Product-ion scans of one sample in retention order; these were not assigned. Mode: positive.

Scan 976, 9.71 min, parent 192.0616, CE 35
m=83.8680 i=188
m=109.9720 i=91
m=119.0840 i=204
m=129.0922 i=41
m=131.9859 i=34
m=132.8889 i=215
m=135.0485 i=37
m=144.8859 i=31
m=147.0479 i=75
m=148.0274 i=415
m=149.9366 i=143
m=151.0103 i=1000
m=156.1353 i=455
m=164.1546 i=312
m=167.8674 i=78
m=169.0510 i=115
m=171.0506 i=757
m=173.9649 i=402

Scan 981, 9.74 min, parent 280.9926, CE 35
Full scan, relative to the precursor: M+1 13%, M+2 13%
m=125.0769 i=113
m=128.1004 i=150
m=154.8954 i=90
m=164.9910 i=214
m=166.0353 i=98
m=180.9042 i=79
m=225.1230 i=135
m=235.0554 i=537
m=237.0660 i=720
m=239.9085 i=296
m=248.9205 i=163
m=251.0703 i=108
m=252.9132 i=1000
m=253.9120 i=138
m=255.3095 i=90
m=263.0740 i=262
m=264.9759 i=727
m=271.0752 i=270

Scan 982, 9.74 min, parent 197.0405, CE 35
m=84.9407 i=128
m=104.9903 i=34
m=122.9934 i=71
m=125.1081 i=51
m=131.0341 i=36
m=132.9088 i=42
m=139.0278 i=41
m=141.0137 i=66
m=150.9215 i=213
m=151.8771 i=114
m=152.9726 i=1000
m=155.9484 i=153
m=165.1724 i=37
m=167.0495 i=34
m=169.0339 i=689
m=176.1975 i=767
m=176.9845 i=77
m=186.0975 i=69

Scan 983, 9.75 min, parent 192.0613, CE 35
m=83.0179 i=43
m=84.1174 i=144
m=108.8557 i=70
m=121.9804 i=39
m=132.0322 i=34
m=134.9129 i=46
m=145.9955 i=522
m=147.8937 i=121
m=151.0550 i=1000
m=156.1504 i=476
m=161.9964 i=178
m=171.1299 i=679
m=173.1095 i=177
m=173.9148 i=319
m=175.1097 i=62
m=179.7851 i=535

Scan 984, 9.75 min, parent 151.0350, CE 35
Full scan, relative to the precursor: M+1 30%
m=109.9636 i=1000
m=127.9105 i=48

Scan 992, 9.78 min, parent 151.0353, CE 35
m=109.8545 i=1000
m=127.8915 i=39

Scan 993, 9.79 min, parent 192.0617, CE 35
m=68.9605 i=46
m=119.0016 i=148
m=121.1390 i=97
m=124.0204 i=68
m=133.0065 i=186
m=142.0552 i=70
m=145.9601 i=78
m=149.0359 i=187
m=149.9428 i=324
m=150.9870 i=694
m=156.0954 i=219
m=163.0648 i=73
m=164.0932 i=183
m=170.9815 i=1000
m=174.0143 i=241
m=178.0613 i=73
m=179.9023 i=349
m=188.7972 i=162

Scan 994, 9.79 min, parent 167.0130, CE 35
m=125.8499 i=1000

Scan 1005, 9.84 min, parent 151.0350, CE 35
m=109.8967 i=1000
m=127.8956 i=42

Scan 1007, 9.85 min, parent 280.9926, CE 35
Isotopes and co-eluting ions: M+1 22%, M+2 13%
m=96.9811 i=36
m=106.9949 i=38
m=167.2054 i=46
m=180.1764 i=367
m=191.0581 i=56
m=198.9795 i=74
m=222.8676 i=191
m=225.9376 i=147
m=236.1062 i=639
m=237.0176 i=37
m=237.9519 i=165
m=240.7813 i=1000
m=252.0340 i=39
m=254.0140 i=109
m=255.1151 i=35
m=263.1657 i=113
m=264.1980 i=81
m=265.0868 i=73

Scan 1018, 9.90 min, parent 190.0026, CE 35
m=111.0724 i=240
m=129.1537 i=1000
m=129.9327 i=868
m=130.9543 i=315
m=133.0780 i=753
m=133.8954 i=214
m=143.0097 i=620
m=143.9555 i=426
m=146.1405 i=311
m=147.1081 i=213
m=149.0434 i=655
m=156.8796 i=529
m=161.1051 i=320
m=161.9622 i=208
m=169.1517 i=346
m=172.9944 i=197
m=181.0384 i=624
m=184.9612 i=232

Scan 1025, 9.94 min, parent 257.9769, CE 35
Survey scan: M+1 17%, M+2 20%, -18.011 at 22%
m=199.0154 i=1000
m=212.0337 i=87
m=216.7905 i=136
m=239.8551 i=49

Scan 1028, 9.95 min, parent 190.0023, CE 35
m=100.8822 i=155
m=119.0053 i=172
m=129.9410 i=1000
m=133.0070 i=292
m=143.0003 i=109
m=143.9388 i=334
m=144.9201 i=139
m=146.0558 i=221
m=147.0604 i=228
m=147.9401 i=344
m=148.9799 i=602
m=150.9043 i=200
m=159.8349 i=225
m=161.0539 i=391
m=166.9457 i=155
m=169.0765 i=506
m=171.9997 i=249
m=181.2035 i=258

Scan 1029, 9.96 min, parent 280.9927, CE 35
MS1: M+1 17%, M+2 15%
m=137.1495 i=34
m=180.1431 i=406
m=199.0566 i=93
m=222.9119 i=109
m=224.0703 i=37
m=225.9601 i=43
m=235.2009 i=167
m=236.0931 i=868
m=237.2388 i=78
m=237.9402 i=107
m=239.0256 i=56
m=240.8099 i=1000
m=252.2316 i=54
m=252.9945 i=34
m=253.9312 i=131
m=258.7794 i=94
m=263.1812 i=113
m=266.0691 i=39

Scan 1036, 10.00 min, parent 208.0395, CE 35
m=84.9198 i=36
m=141.1157 i=31
m=148.8184 i=40
m=152.0908 i=49
m=162.0770 i=58
m=164.1449 i=262
m=166.9517 i=1000
m=180.0583 i=102
m=185.0754 i=163
m=187.0369 i=133
m=189.9217 i=164
m=195.9599 i=93

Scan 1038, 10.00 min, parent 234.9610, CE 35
m=71.9899 i=57
m=146.0703 i=121
m=163.0268 i=266
m=179.1191 i=80
m=189.0562 i=147
m=190.9163 i=112
m=217.0867 i=1000

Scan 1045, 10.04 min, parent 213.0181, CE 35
m=84.9084 i=98
m=99.0796 i=79
m=128.9478 i=74
m=148.9623 i=413
m=151.1127 i=74
m=155.0318 i=106
m=166.0932 i=106
m=167.0328 i=1000
m=168.9328 i=600
m=169.8922 i=286
m=170.9606 i=67
m=172.0346 i=225
m=183.0514 i=669
m=185.0302 i=313
m=185.9518 i=62
m=192.0389 i=85
m=194.9440 i=872
m=200.8637 i=93

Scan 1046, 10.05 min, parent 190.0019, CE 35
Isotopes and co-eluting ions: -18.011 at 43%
m=98.9547 i=96
m=100.9823 i=211
m=129.0052 i=401
m=129.9477 i=1000
m=130.9075 i=237
m=133.0604 i=257
m=139.9034 i=90
m=142.9213 i=152
m=144.0646 i=349
m=145.9624 i=327
m=146.9506 i=644
m=148.0288 i=542
m=148.9754 i=196
m=161.0975 i=170
m=162.0056 i=130
m=168.9534 i=480
m=170.9963 i=90
m=172.0670 i=517

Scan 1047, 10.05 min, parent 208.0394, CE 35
m=138.0471 i=43
m=149.1827 i=31
m=152.0736 i=43
m=161.9093 i=133
m=164.0557 i=124
m=166.9604 i=1000
m=180.1922 i=58
m=185.1553 i=155
m=186.9350 i=234
m=189.1419 i=31
m=190.0782 i=129

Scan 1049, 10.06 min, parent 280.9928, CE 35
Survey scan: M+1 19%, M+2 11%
m=180.1853 i=182
m=222.8933 i=88
m=225.2021 i=37
m=226.0955 i=39
m=234.9794 i=58
m=236.0119 i=400
m=240.8109 i=1000
m=254.1169 i=85
m=263.2240 i=88
m=264.0706 i=112
m=265.1063 i=142

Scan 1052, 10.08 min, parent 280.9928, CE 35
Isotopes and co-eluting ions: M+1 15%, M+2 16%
m=127.9065 i=160
m=165.1015 i=167
m=196.0463 i=111
m=223.1618 i=188
m=233.0817 i=123
m=235.0207 i=685
m=236.1655 i=185
m=237.1367 i=393
m=238.0574 i=102
m=238.9473 i=106
m=239.8759 i=210
m=253.0273 i=830
m=253.8291 i=115
m=257.2968 i=100
m=263.1586 i=528
m=265.1445 i=1000
m=265.9775 i=112
m=278.3156 i=254

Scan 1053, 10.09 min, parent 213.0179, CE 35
m=97.0887 i=85
m=98.9116 i=132
m=108.9663 i=143
m=127.0698 i=83
m=142.8425 i=83
m=148.9714 i=404
m=167.0550 i=950
m=168.9706 i=740
m=169.9760 i=219
m=170.9641 i=332
m=171.9663 i=461
m=183.0650 i=1000
m=185.0541 i=510
m=185.9723 i=122
m=192.2336 i=136
m=195.1000 i=764
m=200.8966 i=361
m=203.2279 i=251

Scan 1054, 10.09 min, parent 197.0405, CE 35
m=82.9360 i=50
m=84.9173 i=553
m=105.0557 i=66
m=119.0732 i=72
m=126.0125 i=51
m=131.0612 i=45
m=140.9811 i=59
m=150.9919 i=531
m=152.8627 i=1000
m=154.0774 i=109
m=155.2003 i=268
m=156.0223 i=267
m=160.8389 i=113
m=169.0163 i=482
m=170.9896 i=103
m=175.0774 i=75
m=178.9100 i=317
m=184.9795 i=180

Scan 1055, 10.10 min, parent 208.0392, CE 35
m=133.0376 i=40
m=134.0946 i=46
m=138.1481 i=56
m=147.1944 i=40
m=148.9470 i=34
m=150.9734 i=196
m=152.0516 i=41
m=161.9862 i=164
m=163.9156 i=82
m=167.0097 i=1000
m=179.8803 i=116
m=184.9877 i=63
m=187.0128 i=269
m=189.9927 i=233
m=192.0558 i=37
m=196.0551 i=117

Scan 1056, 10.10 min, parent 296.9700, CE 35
m=182.9758 i=1000
m=200.9401 i=172
m=251.1370 i=163
m=253.1235 i=34
m=268.8560 i=58
m=279.1333 i=37

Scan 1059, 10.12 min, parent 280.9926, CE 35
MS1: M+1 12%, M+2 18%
m=165.0580 i=631
m=166.2153 i=151
m=217.0027 i=183
m=223.2081 i=140
m=223.9883 i=126
m=235.0136 i=1000
m=235.9098 i=181
m=237.0585 i=646
m=238.9872 i=260
m=239.9496 i=852
m=245.2906 i=260
m=252.9155 i=618
m=254.8966 i=155
m=262.1223 i=122
m=263.1161 i=626
m=265.1299 i=801
m=270.9778 i=183
m=278.2364 i=125

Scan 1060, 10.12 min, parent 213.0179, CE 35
m=88.1100 i=146
m=126.9055 i=74
m=148.9512 i=184
m=157.0208 i=103
m=167.0192 i=881
m=168.9742 i=353
m=170.1367 i=107
m=171.2159 i=244
m=172.0266 i=1000
m=177.1732 i=108
m=180.8862 i=84
m=183.0095 i=425
m=185.0331 i=173
m=189.9585 i=73
m=191.9705 i=541
m=195.0211 i=765
m=201.1630 i=68
m=203.8285 i=67

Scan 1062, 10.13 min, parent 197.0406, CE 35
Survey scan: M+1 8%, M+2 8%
m=104.9177 i=403
m=118.8707 i=81
m=122.8800 i=86
m=135.0609 i=173
m=140.8404 i=65
m=149.0154 i=73
m=150.9189 i=911
m=153.0003 i=898
m=154.0096 i=49
m=156.1021 i=279
m=166.8402 i=35
m=168.9326 i=323
m=176.1679 i=859
m=178.9765 i=1000
m=182.1910 i=59
m=187.2005 i=84

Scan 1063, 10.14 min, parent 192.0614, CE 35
m=66.9486 i=111
m=118.9731 i=370
m=121.0684 i=219
m=134.8750 i=78
m=145.1000 i=176
m=146.0388 i=170
m=146.9841 i=136
m=147.9678 i=132
m=149.9722 i=536
m=150.8183 i=855
m=156.1579 i=409
m=157.8537 i=142
m=162.0538 i=82
m=163.1065 i=141
m=164.2124 i=1000
m=171.0343 i=650
m=174.0948 i=362
m=179.9592 i=173

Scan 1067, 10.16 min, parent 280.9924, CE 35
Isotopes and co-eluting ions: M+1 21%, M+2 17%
m=128.1350 i=51
m=165.0017 i=117
m=183.0605 i=32
m=193.1306 i=64
m=222.1257 i=35
m=235.1401 i=190
m=237.1461 i=65
m=239.2466 i=137
m=239.9137 i=1000
m=252.9456 i=87
m=257.7738 i=39
m=263.1941 i=130
m=265.0245 i=283
m=271.8629 i=42

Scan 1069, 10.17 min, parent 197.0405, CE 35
m=105.0017 i=255
m=109.0402 i=109
m=118.9501 i=77
m=134.9987 i=153
m=137.0840 i=110
m=141.0013 i=111
m=151.0676 i=292
m=153.0694 i=403
m=155.1318 i=46
m=156.0466 i=346
m=161.0423 i=139
m=164.8876 i=35
m=168.9686 i=72
m=169.8348 i=85
m=174.9435 i=57
m=179.0858 i=1000
m=183.0829 i=56

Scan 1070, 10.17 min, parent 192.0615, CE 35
m=71.9961 i=43
m=84.1076 i=34
m=90.9142 i=103
m=94.0980 i=32
m=106.9323 i=55
m=118.9357 i=323
m=121.9076 i=32
m=145.9186 i=143
m=147.8955 i=86
m=149.9766 i=240
m=150.8761 i=554
m=156.0476 i=34
m=163.0921 i=136
m=171.0878 i=1000
m=174.1376 i=118

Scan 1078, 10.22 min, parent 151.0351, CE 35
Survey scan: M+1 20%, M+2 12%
m=109.9066 i=1000
m=127.8393 i=44

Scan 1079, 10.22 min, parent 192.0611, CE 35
m=81.0594 i=72
m=119.0014 i=226
m=121.1445 i=59
m=134.9343 i=49
m=135.9921 i=104
m=147.0113 i=53
m=148.0768 i=160
m=149.9031 i=463
m=150.8486 i=907
m=156.1499 i=201
m=162.1834 i=146
m=164.0786 i=499
m=169.0868 i=81
m=171.1646 i=1000
m=173.1686 i=104
m=173.9564 i=204
m=176.8230 i=145
m=180.0267 i=93

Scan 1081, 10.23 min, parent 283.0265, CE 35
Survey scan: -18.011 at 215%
m=133.0360 i=38
m=149.1295 i=37
m=177.0336 i=38
m=236.9876 i=73
m=242.0312 i=1000
m=247.3084 i=72
m=259.9786 i=103
m=265.1710 i=183

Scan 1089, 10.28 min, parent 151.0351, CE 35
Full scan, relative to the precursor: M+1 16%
m=109.9760 i=1000
m=127.8317 i=39

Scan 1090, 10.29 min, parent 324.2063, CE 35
m=268.1378 i=1000

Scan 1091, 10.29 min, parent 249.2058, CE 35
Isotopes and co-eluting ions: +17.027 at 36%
m=100.9937 i=57
m=114.9476 i=342
m=116.9003 i=170
m=172.9533 i=1000
m=174.8674 i=80
m=189.0461 i=49
m=192.9626 i=62
m=202.9821 i=115
m=208.1484 i=50
m=218.9787 i=56
m=221.0313 i=49
m=230.9585 i=263

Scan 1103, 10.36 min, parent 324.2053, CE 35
m=212.0700 i=32
m=268.1513 i=1000

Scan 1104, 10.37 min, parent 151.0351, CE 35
m=109.9883 i=1000
m=127.8309 i=44

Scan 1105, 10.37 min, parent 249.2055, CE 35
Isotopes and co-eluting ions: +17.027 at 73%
m=100.9783 i=67
m=115.1251 i=238
m=116.9132 i=133
m=159.0159 i=48
m=173.0385 i=1000
m=175.0283 i=67
m=188.9982 i=78
m=193.0836 i=33
m=203.0174 i=208
m=204.9221 i=62
m=231.0135 i=176

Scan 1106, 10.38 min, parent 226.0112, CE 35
m=104.8553 i=50
m=120.0385 i=48
m=143.1116 i=49
m=147.1011 i=59
m=179.9459 i=113
m=184.9409 i=1000
m=189.8248 i=41
m=202.8894 i=140
m=204.9011 i=78
m=208.1325 i=277
m=209.1276 i=36
m=214.2663 i=80
m=217.1376 i=63

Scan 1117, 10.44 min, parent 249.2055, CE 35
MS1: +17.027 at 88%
m=100.8825 i=61
m=114.9175 i=274
m=116.9621 i=127
m=159.0142 i=45
m=173.0278 i=1000
m=174.9592 i=109
m=202.9860 i=228
m=205.0184 i=83
m=231.0154 i=202

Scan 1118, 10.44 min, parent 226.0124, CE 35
m=100.0195 i=45
m=104.9177 i=73
m=120.0097 i=50
m=143.0097 i=56
m=146.9218 i=33
m=151.0454 i=33
m=180.0534 i=166
m=185.0138 i=1000
m=197.9991 i=103
m=205.1219 i=197
m=207.1611 i=75
m=208.1949 i=332
m=209.1324 i=59
m=214.1122 i=69
m=216.9862 i=74

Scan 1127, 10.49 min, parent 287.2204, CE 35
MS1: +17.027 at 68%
m=149.1393 i=72
m=175.0701 i=126
m=186.8835 i=122
m=189.0225 i=129
m=203.0544 i=488
m=215.1158 i=83
m=222.9474 i=82
m=225.1124 i=81
m=227.0638 i=70
m=241.0217 i=138
m=243.1677 i=271
m=245.0577 i=100
m=246.0595 i=293
m=250.7986 i=73
m=257.2040 i=105
m=267.0859 i=94
m=268.9580 i=1000
m=273.1033 i=101

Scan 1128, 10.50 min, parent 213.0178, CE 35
m=69.0224 i=50
m=88.0384 i=124
m=99.0019 i=36
m=138.9088 i=47
m=143.1024 i=53
m=153.0519 i=62
m=154.9297 i=59
m=156.9783 i=39
m=169.0512 i=62
m=171.1838 i=107
m=172.0245 i=189
m=177.1059 i=135
m=183.0443 i=51
m=184.0221 i=88
m=185.0536 i=134
m=190.0441 i=36
m=195.0517 i=1000
m=204.2225 i=37

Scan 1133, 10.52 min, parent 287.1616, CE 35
m=124.9161 i=135
m=159.0909 i=167
m=162.9006 i=128
m=174.9549 i=401
m=200.9108 i=143
m=202.9021 i=1000
m=213.2240 i=156
m=223.0104 i=228
m=224.9249 i=354
m=241.0654 i=494
m=243.0120 i=744
m=245.8777 i=143
m=259.0310 i=149
m=263.7999 i=164
m=267.0079 i=101
m=268.2124 i=298
m=269.1423 i=759
m=270.0325 i=160

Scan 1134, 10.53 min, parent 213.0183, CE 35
m=87.9327 i=65
m=97.0243 i=61
m=98.0240 i=59
m=109.0644 i=73
m=110.0366 i=59
m=149.0998 i=137
m=153.0466 i=104
m=155.0876 i=143
m=166.9118 i=542
m=168.9646 i=67
m=171.1669 i=84
m=171.9987 i=123
m=177.1893 i=199
m=185.0349 i=106
m=192.8078 i=121
m=194.9433 i=1000
m=196.1341 i=63
m=201.0861 i=59

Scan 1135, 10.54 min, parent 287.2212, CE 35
m=121.0321 i=91
m=124.8608 i=130
m=159.1833 i=107
m=163.0603 i=89
m=187.0849 i=91
m=189.1710 i=227
m=201.0914 i=99
m=203.0286 i=653
m=214.9612 i=91
m=222.7773 i=91
m=225.0367 i=402
m=228.1910 i=97
m=241.0411 i=372
m=242.9836 i=1000
m=245.9642 i=383
m=259.3255 i=222
m=269.2909 i=656
m=277.9797 i=141

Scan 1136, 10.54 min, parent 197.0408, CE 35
m=97.1021 i=43
m=104.9385 i=458
m=119.0306 i=112
m=122.9606 i=52
m=133.1021 i=59
m=135.0499 i=179
m=137.1013 i=211
m=141.0658 i=178
m=151.0558 i=258
m=152.1351 i=50
m=153.0903 i=374
m=155.9587 i=378
m=161.1153 i=60
m=169.0899 i=173
m=175.9503 i=148
m=176.7867 i=172
m=179.0942 i=1000
m=187.9765 i=115

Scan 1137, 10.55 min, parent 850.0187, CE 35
m=568.3028 i=157
m=619.1589 i=187
m=627.0992 i=130
m=651.7514 i=1000
m=757.9942 i=163
m=765.7842 i=258
m=782.1818 i=300
m=801.1820 i=414
m=804.1081 i=300
m=807.8865 i=315
m=818.3006 i=225

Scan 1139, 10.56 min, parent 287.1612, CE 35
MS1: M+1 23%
m=125.0688 i=61
m=174.8478 i=272
m=188.9782 i=208
m=198.2492 i=54
m=203.0670 i=694
m=215.0726 i=54
m=217.1244 i=82
m=222.8683 i=87
m=225.0777 i=157
m=227.1599 i=126
m=229.2459 i=70
m=241.0369 i=242
m=243.0191 i=1000
m=246.0042 i=67
m=255.0893 i=78
m=259.2633 i=65
m=266.3217 i=156
m=269.2188 i=438

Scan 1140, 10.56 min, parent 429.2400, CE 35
m=170.9760 i=240
m=225.1678 i=158
m=283.2320 i=299
m=293.2863 i=228
m=298.9992 i=164
m=315.1240 i=542
m=316.0244 i=205
m=327.1541 i=286
m=330.9964 i=436
m=337.3802 i=210
m=345.0512 i=641
m=362.0074 i=181
m=365.1205 i=298
m=383.1352 i=456
m=392.9013 i=241
m=393.6744 i=264
m=399.0761 i=362
m=411.0250 i=1000

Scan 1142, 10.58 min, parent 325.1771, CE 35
m=212.0310 i=48
m=268.0999 i=1000
m=269.2339 i=501
m=307.0102 i=32

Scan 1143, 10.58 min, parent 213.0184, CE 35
m=88.0666 i=60
m=95.0083 i=66
m=96.9928 i=111
m=97.9027 i=118
m=107.0679 i=55
m=111.1254 i=77
m=150.1216 i=41
m=153.1405 i=84
m=154.9659 i=77
m=166.9909 i=544
m=171.2091 i=93
m=171.9661 i=115
m=177.1595 i=199
m=182.9288 i=38
m=185.1558 i=56
m=195.0578 i=1000
m=195.9954 i=37
m=200.9348 i=144

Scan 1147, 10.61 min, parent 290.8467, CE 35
m=206.8195 i=1000

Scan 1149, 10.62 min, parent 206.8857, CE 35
m=82.9439 i=108
m=89.0127 i=133
m=133.0776 i=246
m=144.9178 i=159
m=147.0420 i=101
m=149.0408 i=81
m=151.1781 i=554
m=158.9388 i=96
m=162.1206 i=47
m=165.0366 i=108
m=170.0418 i=53
m=178.0034 i=102
m=179.1778 i=64
m=183.1406 i=64
m=187.8851 i=68
m=189.1256 i=1000
m=190.8791 i=130
m=196.8018 i=58

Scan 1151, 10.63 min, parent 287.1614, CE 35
m=110.9573 i=64
m=138.9224 i=71
m=145.0459 i=50
m=160.9604 i=85
m=174.9257 i=153
m=187.0108 i=57
m=189.1494 i=62
m=198.0533 i=48
m=200.9101 i=110
m=203.0692 i=686
m=212.9173 i=50
m=222.8276 i=50
m=241.0200 i=330
m=242.9596 i=1000
m=259.2538 i=57
m=268.3322 i=385
m=269.1924 i=186
m=270.2886 i=74

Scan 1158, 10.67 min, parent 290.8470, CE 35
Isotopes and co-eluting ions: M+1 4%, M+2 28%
m=206.8062 i=1000

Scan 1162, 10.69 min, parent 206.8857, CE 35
m=130.9181 i=211
m=132.9643 i=445
m=137.0689 i=218
m=151.1792 i=1000
m=177.0006 i=140
m=178.1213 i=795
m=179.0065 i=330
m=187.9725 i=327
m=189.0501 i=470

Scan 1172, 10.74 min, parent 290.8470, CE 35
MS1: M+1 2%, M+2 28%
m=206.8124 i=1000

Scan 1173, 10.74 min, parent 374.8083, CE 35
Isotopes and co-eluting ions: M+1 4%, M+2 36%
m=222.9963 i=34
m=290.8293 i=1000

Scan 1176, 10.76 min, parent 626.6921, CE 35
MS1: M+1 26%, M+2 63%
m=458.5515 i=158
m=542.4775 i=1000

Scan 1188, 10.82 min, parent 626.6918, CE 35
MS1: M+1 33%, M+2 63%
m=458.5356 i=176
m=542.4536 i=1000

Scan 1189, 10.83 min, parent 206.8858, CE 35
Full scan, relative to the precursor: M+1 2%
m=122.8039 i=1000

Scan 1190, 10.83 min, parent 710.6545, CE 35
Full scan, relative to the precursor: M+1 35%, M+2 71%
m=290.7610 i=56
m=458.5421 i=260
m=542.4166 i=1000
m=626.2604 i=230

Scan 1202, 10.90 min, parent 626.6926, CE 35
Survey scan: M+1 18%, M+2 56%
m=541.8743 i=77
m=542.4850 i=1000

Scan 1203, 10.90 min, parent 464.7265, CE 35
m=380.7128 i=1000

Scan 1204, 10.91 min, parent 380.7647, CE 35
m=296.7604 i=1000

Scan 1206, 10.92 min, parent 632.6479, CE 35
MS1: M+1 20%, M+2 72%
m=380.7861 i=71
m=464.6078 i=322
m=548.4628 i=1000

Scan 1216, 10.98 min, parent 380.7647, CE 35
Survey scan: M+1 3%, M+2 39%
m=296.7269 i=1000

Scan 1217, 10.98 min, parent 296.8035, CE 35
m=212.7724 i=1000

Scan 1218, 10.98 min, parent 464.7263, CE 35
m=380.7077 i=1000

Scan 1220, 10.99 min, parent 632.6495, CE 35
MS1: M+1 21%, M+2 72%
m=380.7632 i=75
m=548.4578 i=1000

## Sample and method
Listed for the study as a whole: Petroselinum crispum, blank sample
Acquired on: LTQ-FT (Thermo Fisher Scientific)
Sample: organism: Petroselinum crispum; cultivar: Paramount; treatment: greenhouse grown; tissue: shoot
Title: LC-MS analysis of parsley
